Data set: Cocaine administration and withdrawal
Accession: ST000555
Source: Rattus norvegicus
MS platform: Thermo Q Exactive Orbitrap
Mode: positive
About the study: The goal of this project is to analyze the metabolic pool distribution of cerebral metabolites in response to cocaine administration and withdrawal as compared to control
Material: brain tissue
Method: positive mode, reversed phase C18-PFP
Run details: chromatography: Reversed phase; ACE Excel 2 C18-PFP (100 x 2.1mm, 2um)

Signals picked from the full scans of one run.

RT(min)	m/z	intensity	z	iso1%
2.01	434.7	5.0e4	-	-
2.01	252.1	3.7e4	-	-
2.01	260.1	3.1e4	-	-
2.01	435.3	2.7e4	-	-
2.02	437.8	5.0e4	-	-
2.02	460.4	4.9e4	-	-
2.02	332.2	2.5e4	1	37
2.03	242.2	6.6e4	-	-
2.03	439.7	6.4e4	-	-
2.03	492.3	4.8e4	1	44
2.03	319.1	4.1e4	-	-
2.03	238.2	8.4e4	-	-
2.03	475.1	3.8e4	-	-
2.03	602.0	3.5e4	1	59
2.03	239.2	2.5e4	-	-
2.04	382.1	1.1e5	1	27
2.04	536.3	3.7e4	-	-
2.04	237.2	3.6e4	-	-
2.05	184.1	4.6e4	-	-
2.05	381.4	3.7e4	-	-
2.05	536.9	2.8e4	-	-
2.05	736.4	2.6e4	-	-
2.05	95.1	2.6e4	-	-
2.06	380.2	6.5e4	-	-
2.06	203.2	6.2e4	-	-
2.06	698.9	4.6e4	-	-
2.06	373.2	4.0e4	-	-
2.06	732.0	3.7e4	1	50
2.06	386.1	3.3e4	-	-
2.06	208.1	2.4e4	-	-
2.06	257.1	1.2e5	-	-
2.06	385.1	7.4e4	-	-
2.06	432.0	4.2e4	1	38
2.06	347.8	3.9e4	-	-
2.06	409.7	2.6e4	-	-
2.06	341.2	2.5e4	-	-
2.07	232.2	1.2e5	-	-
2.07	166.1	6.9e4	-	-
2.07	201.0	6.6e4	-	-
2.07	428.0	6.6e4	-	-
2.07	545.9	2.9e4	-	-
2.08	264.0	4.7e4	-	-
2.08	231.2	4.3e4	-	-
2.08	351.3	4.3e4	-	-
2.08	578.1	4.1e4	-	-
2.08	233.2	3.9e4	-	-
2.09	229.0	9.4e4	-	-
2.09	213.0	4.8e4	-	-
2.09	230.0	3.1e4	-	-
2.09	598.1	2.5e4	-	-
2.09	419.1	1.1e5	1	45
2.09	551.0	9.6e4	1	25
2.09	293.3	6.0e4	-	-
2.09	627.3	5.8e4	-	-
2.09	447.8	4.9e4	-	-
2.09	429.1	3.3e4	-	-
2.09	446.0	2.6e4	1	37
2.09	627.8	2.5e4	1	61
2.10	439.0	4.0e4	-	-
2.11	261.1	4.3e4	-	-
2.12	389.1	1.2e5	1	28
2.12	237.2	6.5e4	-	-
2.12	475.1	3.6e4	-	-
2.13	469.3	6.2e4	-	-
2.13	625.3	4.5e4	1	25
2.13	240.1	6.8e4	1	22
2.13	541.9	4.0e4	-	-
2.14	295.1	9.4e4	1	20
2.14	374.9	8.3e4	-	-
2.14	257.0	4.7e4	-	-
2.14	374.2	4.5e4	-	-
2.14	255.0	4.5e4	-	-
2.14	634.9	3.3e4	1	39
2.14	625.7	3.3e4	-	-
2.14	306.2	2.5e4	-	-
2.15	180.2	8.4e4	-	-
2.15	357.2	5.4e4	-	-
2.15	393.2	3.7e4	-	-
2.15	570.4	3.3e4	1	39
2.16	492.9	5.1e4	-	-
2.16	280.0	3.0e4	-	-
2.16	252.2	2.7e4	-	-
2.16	402.3	2.7e4	-	-
2.17	202.0	6.5e4	-	-
2.17	264.1	3.3e4	-	-
2.18	499.1	5.1e4	1	29
2.18	501.2	4.5e4	1	46
2.18	218.1	3.2e4	-	-
2.18	219.0	2.8e4	-	-
2.18	278.1	2.4e4	-	-
2.19	416.1	1.1e5	1	28
2.19	678.3	4.7e4	-	-
2.20	652.0	3.5e4	-	-
2.20	459.4	3.4e4	-	-
2.20	599.4	3.2e4	-	-
2.20	743.1	2.9e4	-	-
2.21	213.1	8.6e4	-	-
2.21	300.4	7.4e4	-	-
2.21	192.2	6.8e4	-	-
2.21	436.0	5.9e4	1	32
